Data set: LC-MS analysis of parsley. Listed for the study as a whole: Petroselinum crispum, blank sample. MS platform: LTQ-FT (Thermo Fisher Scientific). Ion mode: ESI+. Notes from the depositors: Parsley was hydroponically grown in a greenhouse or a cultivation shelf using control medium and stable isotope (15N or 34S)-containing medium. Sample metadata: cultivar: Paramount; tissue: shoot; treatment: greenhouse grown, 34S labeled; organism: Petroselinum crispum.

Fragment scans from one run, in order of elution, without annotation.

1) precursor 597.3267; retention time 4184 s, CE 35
m/z 248.9755  7 / 263.2954  8 / 319.2651  8 / 361.1763  8 / 388.0995  9 / 403.8866  7 / 411.3867  8 / 425.2372  7 / 433.1384  16 / 435.1400  12 / 462.3274  10 / 463.3261  10 / 509.2374  9 / 519.4394  7 / 521.7171  8 / 522.8423  8 / 535.1349  9 / 551.1617  14 / 553.4043  7 / 578.1916  9 / 579.1795  100 / 584.7169  10

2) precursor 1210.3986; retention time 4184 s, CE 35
m/z 495.1675  42 / 508.3632  25 / 531.6740  16 / 561.5337  20 / 659.3618  18 / 867.4564  100 / 868.5460  53 / 885.4774  23 / 972.9343  32 / 1047.6823  47 / 1054.4944  77 / 1055.3486  59 / 1065.9750  17 / 1093.3634  83 / 1100.2677  86 / 1103.3619  36 / 1106.2021  51 / 1131.9703  14 / 1134.7097  50 / 1160.1162  19 / 1178.4285  34 / 1195.0964  45

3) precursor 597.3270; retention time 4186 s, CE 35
m/z 185.1748  5 / 247.2515  8 / 286.9733  5 / 301.1185  5 / 367.6786  7 / 377.0352  9 / 432.9705  17 / 435.2167  19 / 444.2239  11 / 463.1031  5 / 465.4523  5 / 467.5502  6 / 483.3563  13 / 521.4977  5 / 522.7111  12 / 537.0855  6 / 552.8185  12 / 561.6855  7 / 567.5027  6 / 569.3182  8 / 579.2444  100 / 588.5377  6

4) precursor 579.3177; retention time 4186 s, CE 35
m/z 195.0753  8 / 241.2258  9 / 267.1375  31 / 269.1795  19 / 293.1687  10 / 311.1953  23 / 321.1606  10 / 325.3051  8 / 339.2904  24 / 349.2667  10 / 351.2283  10 / 367.2130  48 / 395.2601  46 / 417.2971  7 / 433.2985  9 / 435.3677  39 / 487.4083  7 / 501.3484  10 / 505.2612  12 / 525.5251  14 / 543.3152  48 / 561.3503  100

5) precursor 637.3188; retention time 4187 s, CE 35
m/z 301.1493  1 / 425.2174  100 / 426.2987  2 / 453.3118  54 / 454.2180  1 / 475.3469  2 / 619.3294  3

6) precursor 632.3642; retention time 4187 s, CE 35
m/z 316.1474  1 / 357.1385  5 / 390.2311  1 / 400.4185  1 / 417.5118  5 / 418.3635  12 / 436.4233  85 / 468.7083  1 / 498.2457  2 / 531.4550  1 / 541.4236  2 / 562.3900  2 / 575.7942  2 / 579.7208  20 / 580.4338  100 / 587.3262  2 / 597.1329  5 / 598.1679  5 / 600.3880  3 / 601.5387  2 / 603.7398  3 / 615.5203  10

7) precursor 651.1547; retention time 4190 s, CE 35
m/z 271.0657  100 / 313.1197  2 / 403.1218  2 / 433.0950  6 / 475.2702  3 / 501.0421  1 / 519.1693  66 / 565.0494  6 / 579.2172  1 / 632.3102  1 / 633.1918  1

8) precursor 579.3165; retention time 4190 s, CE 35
m/z 239.1840  16 / 241.1054  12 / 267.1238  27 / 269.2962  19 / 275.2773  14 / 285.1747  12 / 293.2303  12 / 303.2005  12 / 311.1538  37 / 321.2932  22 / 339.2894  23 / 349.2302  25 / 367.2580  47 / 377.2054  13 / 395.1979  52 / 435.3135  66 / 451.3345  12 / 501.3407  14 / 505.3398  15 / 525.2883  13 / 543.2759  39 / 561.3637  100

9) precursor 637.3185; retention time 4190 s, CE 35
m/z 243.1310  1 / 263.1746  1 / 301.1370  1 / 425.2246  100 / 426.2821  2 / 453.2432  50 / 454.3390  1 / 475.4209  2 / 609.2814  2 / 619.3971  1

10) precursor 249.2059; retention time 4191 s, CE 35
m/z 100.9644  5 / 105.0420  1 / 114.9152  28 / 117.0030  11 / 132.9864  2 / 161.1536  1 / 173.0372  100 / 175.0103  10 / 179.1169  1 / 189.1527  3 / 191.1824  1 / 193.1094  4 / 203.2090  3 / 204.1964  1 / 207.0482  2 / 213.1943  1 / 221.1137  5 / 228.2001  1 / 231.0881  19 / 234.1625  2

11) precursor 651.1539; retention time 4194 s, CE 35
m/z 271.0257  100 / 313.0880  1 / 402.9979  2 / 433.0765  5 / 475.2126  3 / 501.2405  1 / 519.0977  57 / 565.1417  5 / 579.2734  2 / 632.3184  1 / 633.1948  1

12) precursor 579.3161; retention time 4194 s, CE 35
m/z 195.0425  12 / 239.1757  13 / 267.2313  24 / 269.1616  20 / 285.1207  12 / 293.2540  19 / 311.2305  25 / 321.2280  13 / 339.1811  36 / 349.0921  11 / 367.1821  39 / 377.3214  11 / 395.2878  50 / 417.3790  14 / 435.3552  61 / 451.2222  16 / 487.3381  11 / 501.3767  12 / 505.3297  19 / 525.2684  24 / 543.3707  49 / 561.2954  100

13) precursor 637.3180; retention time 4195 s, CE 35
m/z 425.2414  100 / 426.3499  1 / 453.2601  49 / 454.4191  2 / 475.2076  2 / 609.4980  1

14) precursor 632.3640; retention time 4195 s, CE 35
m/z 240.9384  2 / 251.1768  1 / 300.2042  1 / 340.6635  2 / 399.6917  1 / 417.3549  3 / 418.4680  10 / 435.3489  27 / 436.3643  79 / 462.2255  2 / 470.1818  1 / 480.2731  1 / 541.3515  2 / 578.7295  2 / 580.2477  100 / 588.0773  2 / 589.9471  1 / 597.1422  2 / 598.3264  5 / 600.1468  5 / 600.9725  1 / 615.3254  6

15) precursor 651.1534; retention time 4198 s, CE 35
m/z 271.0530  100 / 403.1731  2 / 433.0605  6 / 475.1536  4 / 501.2089  1 / 519.1372  58 / 565.0133  6 / 632.3785  2 / 633.2242  1

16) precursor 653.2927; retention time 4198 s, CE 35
m/z 271.1331  97 / 272.1277  100 / 273.1731  54 / 341.6815  5 / 367.2184  6 / 387.1541  5 / 404.2546  7 / 425.2528  8 / 439.2221  5 / 441.2881  49 / 467.3932  5 / 469.2084  13 / 477.1215  9 / 519.3116  14 / 520.0788  11 / 521.2249  58 / 564.2381  5 / 565.6418  8 / 567.1013  19 / 574.9005  6 / 577.1231  6 / 635.4692  21

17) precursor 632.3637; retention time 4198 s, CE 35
m/z 270.2360  1 / 301.3527  1 / 307.3617  1 / 311.3420  1 / 326.3056  1 / 400.2868  1 / 417.3881  4 / 418.2708  9 / 435.2797  20 / 436.3309  74 / 444.8912  1 / 486.3085  1 / 519.4291  2 / 544.4268  2 / 547.4261  1 / 559.5424  2 / 562.2795  1 / 580.4352  100 / 598.1899  5 / 599.5137  1 / 600.9190  3 / 615.2420  7

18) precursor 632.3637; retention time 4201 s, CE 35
m/z 391.3632  1 / 399.2304  1 / 417.3703  15 / 435.3078  98 / 543.4600  1 / 561.3846  1 / 579.2504  100 / 596.7728  6 / 597.5299  1 / 614.4453  2

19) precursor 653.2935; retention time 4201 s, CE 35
m/z 215.2432  9 / 222.1291  9 / 271.0475  100 / 272.1974  99 / 273.1632  78 / 365.2569  10 / 409.3839  11 / 441.2594  97 / 453.1749  9 / 469.3846  30 / 477.5768  9 / 481.3575  12 / 491.2443  9 / 515.1522  10 / 519.2186  22 / 520.2184  59 / 521.1907  100 / 567.3073  35 / 593.2574  17 / 595.2711  9 / 617.2525  9 / 634.9995  31

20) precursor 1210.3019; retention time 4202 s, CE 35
m/z 401.2706  61 / 410.2754  43 / 475.2866  14 / 627.1543  27 / 876.0905  50 / 905.2737  25 / 918.4805  55 / 964.3644  12 / 1033.5298  43 / 1045.3416  20 / 1047.7556  100 / 1054.1042  99 / 1054.7828  31 / 1084.2941  45 / 1127.7849  70 / 1163.9076  53

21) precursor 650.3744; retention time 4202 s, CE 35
m/z 182.2083  14 / 190.8183  34 / 257.0015  16 / 270.9591  55 / 271.9207  13 / 326.3814  13 / 339.8658  19 / 385.0284  13 / 433.1555  16 / 434.2953  20 / 464.9979  13 / 496.0415  29 / 500.3311  19 / 503.7217  20 / 521.3493  21 / 522.0505  16 / 579.3277  56 / 597.2628  17 / 624.8571  16 / 632.1995  100 / 633.8272  15 / 639.4384  25

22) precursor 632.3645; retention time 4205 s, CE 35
m/z 269.2324  1 / 325.2287  2 / 417.3494  21 / 435.3563  90 / 543.3636  1 / 561.3326  2 / 579.3231  100 / 586.1813  1 / 596.6299  3 / 597.3392  2 / 599.3356  1 / 614.2479  2

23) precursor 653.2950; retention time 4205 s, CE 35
m/z 271.1802  62 / 272.0550  100 / 273.0381  64 / 287.2664  5 / 348.8131  8 / 403.4097  5 / 435.0199  13 / 441.2454  48 / 469.3156  30 / 474.1010  11 / 491.3141  9 / 502.9852  4 / 519.1603  17 / 520.2022  35 / 521.0845  61 / 523.3573  6 / 567.1700  7 / 585.5789  7 / 607.6786  9 / 617.6236  7 / 633.0906  9 / 635.2815  26

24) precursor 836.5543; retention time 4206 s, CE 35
m/z 263.1606  8 / 313.3497  93 / 314.3418  3 / 331.2192  11 / 333.2715  4 / 337.3333  42 / 346.2998  3 / 355.0735  5 / 467.1301  6 / 512.1530  4 / 541.2144  57 / 565.2716  32 / 575.5085  100 / 593.8078  2 / 609.8329  4 / 683.8165  3 / 701.2749  5 / 756.6510  4 / 767.4753  4 / 785.1334  10 / 803.5251  13 / 820.4750  7

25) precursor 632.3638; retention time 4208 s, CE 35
m/z 417.3983  17 / 435.2711  100 / 543.3192  2 / 578.8398  9 / 579.4611  92 / 597.1658  8 / 599.3718  2 / 613.7576  2 / 614.6035  2

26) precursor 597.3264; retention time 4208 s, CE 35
m/z 265.1521  8 / 266.1315  6 / 293.3148  8 / 301.1531  8 / 339.2393  9 / 375.4484  10 / 393.2296  7 / 413.0828  10 / 425.0591  11 / 433.0592  21 / 435.3190  23 / 483.4234  12 / 509.2552  9 / 522.9412  7 / 539.2341  7 / 553.1437  16 / 554.1708  7 / 561.3893  6 / 566.4684  7 / 569.2099  7 / 579.3679  100 / 580.5809  15

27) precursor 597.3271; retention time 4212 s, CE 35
m/z 195.0129  4 / 223.1505  5 / 284.9284  6 / 309.2551  4 / 357.0410  4 / 367.0804  15 / 374.7555  5 / 395.4067  6 / 396.2657  6 / 425.3640  4 / 431.0976  4 / 432.9675  8 / 435.3865  10 / 463.2132  4 / 465.3073  5 / 538.9790  10 / 555.1405  4 / 578.2589  11 / 579.4745  100 / 580.3790  10 / 581.1688  8 / 589.0292  7

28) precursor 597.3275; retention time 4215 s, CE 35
m/z 231.2217  5 / 268.9223  6 / 275.0508  6 / 281.3325  7 / 423.4537  5 / 433.2086  24 / 435.2558  18 / 451.2917  7 / 463.1485  10 / 481.3613  8 / 484.1952  8 / 521.7067  7 / 523.1271  6 / 532.2803  6 / 537.3375  10 / 553.1558  27 / 561.5195  16 / 564.3506  11 / 570.5259  6 / 579.3770  100 / 580.5908  29 / 589.4908  19

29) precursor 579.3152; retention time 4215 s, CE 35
m/z 195.2374  8 / 239.1465  12 / 241.1685  13 / 267.1002  23 / 269.2906  17 / 275.2837  17 / 293.2617  17 / 303.2396  14 / 311.2863  32 / 321.2516  17 / 339.2385  32 / 349.2655  27 / 367.2158  44 / 395.2650  51 / 435.3170  57 / 451.2166  14 / 487.4568  9 / 505.2004  10 / 519.3943  9 / 525.2508  18 / 543.3710  63 / 561.4503  100

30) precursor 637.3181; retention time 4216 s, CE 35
m/z 362.2875  1 / 425.1974  100 / 426.3345  2 / 439.2881  4 / 453.2852  48 / 454.2667  1 / 475.3569  1 / 508.3217  1 / 619.3447  1
